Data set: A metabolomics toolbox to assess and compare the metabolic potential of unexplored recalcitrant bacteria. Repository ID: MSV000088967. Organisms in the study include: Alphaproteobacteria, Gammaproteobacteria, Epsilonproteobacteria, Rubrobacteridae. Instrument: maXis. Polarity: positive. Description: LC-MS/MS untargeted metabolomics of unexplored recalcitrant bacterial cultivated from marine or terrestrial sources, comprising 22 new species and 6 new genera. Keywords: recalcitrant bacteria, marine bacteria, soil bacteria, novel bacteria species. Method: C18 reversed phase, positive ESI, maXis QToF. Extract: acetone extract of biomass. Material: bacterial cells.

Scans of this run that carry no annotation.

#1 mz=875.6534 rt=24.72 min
90.9762 1
226.9512 1
265.9605 1
875.6539 100

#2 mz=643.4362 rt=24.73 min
255.2317 1
265.9617 2
304.9726 2
307.2627 3
309.2782 5
643.4360 100

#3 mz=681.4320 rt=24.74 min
647.4397 100
647.9413 71
648.4426 31
648.9444 10

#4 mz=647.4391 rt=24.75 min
307.2631 1
309.2781 1
310.2818 1
644.9411 1
647.4397 100

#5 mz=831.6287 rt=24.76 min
226.9515 2
643.4312 2
831.6293 100

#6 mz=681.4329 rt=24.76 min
647.4391 100
647.9412 73
648.4423 32
648.9456 7

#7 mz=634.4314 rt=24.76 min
90.9767 2
226.9511 9
362.9272 2
632.4337 2
634.4317 100

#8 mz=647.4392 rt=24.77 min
307.2619 1
309.2774 1
647.4393 100

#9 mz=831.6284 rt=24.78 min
831.6286 100

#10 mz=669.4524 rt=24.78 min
307.2619 1
309.2785 1
603.4116 2
634.4322 3
634.9318 3
635.4348 2
669.4527 100

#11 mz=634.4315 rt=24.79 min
90.9763 4
226.9508 11
362.9244 2
632.4333 4
634.4323 100

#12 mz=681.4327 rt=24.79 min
647.4402 100
647.9420 81
648.4432 32
648.9445 11
679.5972 3

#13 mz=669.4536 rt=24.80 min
307.2644 1
309.2788 1
634.4325 1
634.9341 1
666.9553 1
669.4531 100

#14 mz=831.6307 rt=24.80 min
831.6294 100

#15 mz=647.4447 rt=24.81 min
309.2782 1
647.4404 100

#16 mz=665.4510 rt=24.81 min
255.2310 2
307.2627 6
308.2666 1
309.2781 11
310.2828 2
634.4330 2
663.4623 2
665.4503 100

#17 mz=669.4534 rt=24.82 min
307.2634 1
309.2779 2
666.9578 1
669.4541 100

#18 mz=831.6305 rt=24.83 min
226.9519 1
669.4534 1
831.6309 100

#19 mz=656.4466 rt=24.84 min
654.4483 7
656.4449 100

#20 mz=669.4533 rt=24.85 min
307.2632 1
309.2783 3
310.2819 1
666.9564 1
669.4531 100

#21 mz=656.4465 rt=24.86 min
654.4489 7
656.4454 100

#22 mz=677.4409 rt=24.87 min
70.0646 7
642.4230 27
642.9247 17
643.4313 9
647.4410 8
677.4394 100

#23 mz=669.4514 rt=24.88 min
307.2625 2
309.2787 2
310.2815 1
666.9559 1
669.4529 100

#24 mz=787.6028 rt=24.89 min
665.4491 2
669.4524 12
669.9558 7
670.4517 2
787.6041 100

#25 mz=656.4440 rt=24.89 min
283.2622 2
654.4469 6
656.4451 100

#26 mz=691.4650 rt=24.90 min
307.2641 1
309.2781 2
656.4442 3
656.9451 2
657.4459 1
688.9659 1
691.4656 100

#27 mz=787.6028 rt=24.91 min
669.4504 4
669.9548 2
787.6024 100

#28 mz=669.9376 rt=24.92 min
307.2636 100
309.2772 83

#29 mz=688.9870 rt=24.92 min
95.0854 6
307.2625 29
308.2658 6
309.2786 37
310.2813 9
655.4390 7
656.4446 11
656.9481 11
686.4846 8
687.4645 100

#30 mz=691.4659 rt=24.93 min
81.0694 1
307.2621 2
309.2782 2
691.4659 100

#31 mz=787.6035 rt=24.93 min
669.4523 2
669.9546 1
787.6036 100

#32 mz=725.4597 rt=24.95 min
669.9570 4
691.4659 100
691.9678 80
692.4695 37
692.9717 14
693.4727 3

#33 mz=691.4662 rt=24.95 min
307.2629 2
308.2659 1
309.2783 3
310.2813 1
688.9676 1
691.4660 100

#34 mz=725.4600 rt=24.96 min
137.0679 3
691.4656 100
691.9678 87
692.4694 38
692.9701 13
693.4736 3

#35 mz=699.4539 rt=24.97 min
669.4482 4
699.4533 100

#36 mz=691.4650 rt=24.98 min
307.2626 2
308.2666 1
309.2782 3
310.2820 1
688.9686 1
691.4656 100

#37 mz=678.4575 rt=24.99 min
70.0652 1
115.0863 1
283.2621 2
676.4611 4
678.4585 100

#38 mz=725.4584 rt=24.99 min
691.4659 100
691.9675 82
692.4691 33
692.9719 10

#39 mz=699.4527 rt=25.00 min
309.2779 3
669.4567 4
699.4533 100

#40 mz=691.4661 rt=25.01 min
307.2630 2
308.2655 1
309.2785 3
310.2820 1
688.9689 1
691.4664 100

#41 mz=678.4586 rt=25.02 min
70.0650 2
115.0859 2
283.2629 1
327.2261 1
642.4226 2
642.9219 2
676.4641 3
678.4583 100

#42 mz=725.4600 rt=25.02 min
691.4665 100
691.9680 80
692.4695 36
692.9706 14

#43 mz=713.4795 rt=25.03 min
309.2770 3
678.4553 5
678.9600 4
713.4789 100

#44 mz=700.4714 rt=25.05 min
669.4540 8
669.9525 5
698.4742 25
700.4692 100

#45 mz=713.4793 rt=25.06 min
265.9619 1
307.2630 2
308.2673 1
309.2790 3
310.2838 1
678.4587 1
713.4797 100

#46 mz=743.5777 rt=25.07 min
265.9610 3
691.4676 5
691.9671 3
692.4700 2
713.4775 17
713.9814 6
743.5779 100

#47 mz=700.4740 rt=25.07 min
669.4566 4
698.4736 18
700.4711 100

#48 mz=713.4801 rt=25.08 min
265.9627 1
307.2631 2
308.2660 1
309.2781 3
310.2817 1
713.4795 100

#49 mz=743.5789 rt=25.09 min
265.9613 3
691.4681 3
691.9647 3
709.4780 5
709.9745 3
713.4790 40
713.9803 13
743.5770 100

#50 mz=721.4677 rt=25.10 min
115.0863 5
691.4682 5
719.6307 3
721.4668 100

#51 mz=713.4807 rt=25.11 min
307.2630 3
308.2664 1
309.2790 4
310.2826 1
713.4802 100

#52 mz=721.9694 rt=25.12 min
70.0649 4
115.0864 3
691.4642 9
691.9706 4
721.9681 100

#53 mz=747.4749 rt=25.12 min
713.4792 100
713.9813 85
714.4822 42
714.9856 12
715.4822 4
745.5819 4

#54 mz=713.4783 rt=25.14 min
81.0696 1
307.2624 3
308.2666 1
309.2783 4
310.2817 1
710.9820 1
713.4786 100

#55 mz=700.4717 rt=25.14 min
226.9506 2
283.2616 3
664.4356 2
664.9351 2
698.4708 2
700.4702 100

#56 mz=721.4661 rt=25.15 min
115.0854 3
309.2787 2
691.4665 3
719.6284 2
721.4667 100

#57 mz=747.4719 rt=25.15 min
713.4786 100
713.9806 89
714.4825 41
714.9842 14
715.4824 4

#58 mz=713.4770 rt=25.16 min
307.2628 2
308.2650 1
309.2782 4
310.2815 1
710.9808 1
713.4792 100

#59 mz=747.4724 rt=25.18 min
467.3198 4
713.4794 100
713.9806 85
714.4824 38
714.9835 14

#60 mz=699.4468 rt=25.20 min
226.9509 7
283.2628 8
664.4349 19
664.9380 13
696.9701 12
697.4700 11
699.4502 100

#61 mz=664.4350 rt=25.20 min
663.4630 6
664.4348 100

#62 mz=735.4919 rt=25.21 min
307.2642 3
309.2794 3
700.4693 1
700.9727 1
717.6138 1
735.4921 100

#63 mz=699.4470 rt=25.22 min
226.9507 6
664.4356 15
664.9370 10
696.9728 6
697.4694 5
699.4487 100

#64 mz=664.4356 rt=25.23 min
663.4609 4
664.4359 100

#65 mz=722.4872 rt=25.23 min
691.4667 5
720.4895 7
722.4838 100

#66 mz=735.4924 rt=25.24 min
95.0856 1
307.2613 2
308.2670 1
309.2780 3
310.2825 1
735.4918 100

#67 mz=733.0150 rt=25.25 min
81.0691 14
95.0855 24
307.2635 81
308.2662 22
309.2784 100
310.2816 30
731.4861 26
733.0117 13

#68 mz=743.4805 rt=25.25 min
713.4785 5
743.4789 100

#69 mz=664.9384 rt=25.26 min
663.4629 5
664.4352 100
664.9376 74
665.4377 32

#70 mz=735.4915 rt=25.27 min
95.0849 1
307.2628 3
308.2655 1
309.2783 4
310.2823 1
735.4911 100

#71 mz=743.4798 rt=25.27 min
713.4763 4
743.4796 100

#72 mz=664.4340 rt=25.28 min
663.4589 5
663.9558 2
664.4354 100

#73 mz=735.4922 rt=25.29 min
95.0855 1
307.2624 3
308.2652 1
309.2776 3
310.2808 1
735.4910 100

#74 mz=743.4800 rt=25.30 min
713.4779 3
743.4797 100

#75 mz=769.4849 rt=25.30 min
735.4913 100
735.9933 87
736.4951 40
736.9968 16

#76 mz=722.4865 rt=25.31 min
721.4734 6
721.9760 7
722.4832 100
722.9849 81

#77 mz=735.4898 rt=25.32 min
95.0847 1
307.2624 2
308.2657 1
309.2770 3
310.2802 1
732.9942 1
735.4910 100

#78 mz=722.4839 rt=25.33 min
283.2626 3
722.4842 100

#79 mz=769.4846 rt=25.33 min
735.4915 100
735.9935 89
736.4949 46
736.9950 16
737.4980 5

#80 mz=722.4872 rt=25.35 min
721.9713 4
722.4842 100
722.9865 87

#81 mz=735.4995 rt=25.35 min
307.2620 2
308.2666 1
309.2778 2
732.9932 2
733.4993 1
735.4923 100

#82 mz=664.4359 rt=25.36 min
663.4559 8
663.9539 5
664.4348 100

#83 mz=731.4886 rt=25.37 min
255.2299 4
307.2625 6
309.2783 9
310.2807 2
729.5087 7
731.4889 100

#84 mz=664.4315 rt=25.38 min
663.4557 8
663.9537 6
664.4349 100

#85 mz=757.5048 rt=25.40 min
757.5046 100

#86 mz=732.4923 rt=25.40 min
309.2783 12
664.4331 12
730.0115 14
730.5135 23
732.4921 100

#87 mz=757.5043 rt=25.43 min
307.2630 2
309.2783 3
757.5035 100

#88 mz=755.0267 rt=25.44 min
307.2617 74
309.2763 100

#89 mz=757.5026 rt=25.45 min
307.2608 1
309.2773 2
757.5030 100

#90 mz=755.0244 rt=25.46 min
307.2622 93
309.2779 100
753.5029 41

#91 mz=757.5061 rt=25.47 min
307.2617 1
309.2782 2
757.5049 100
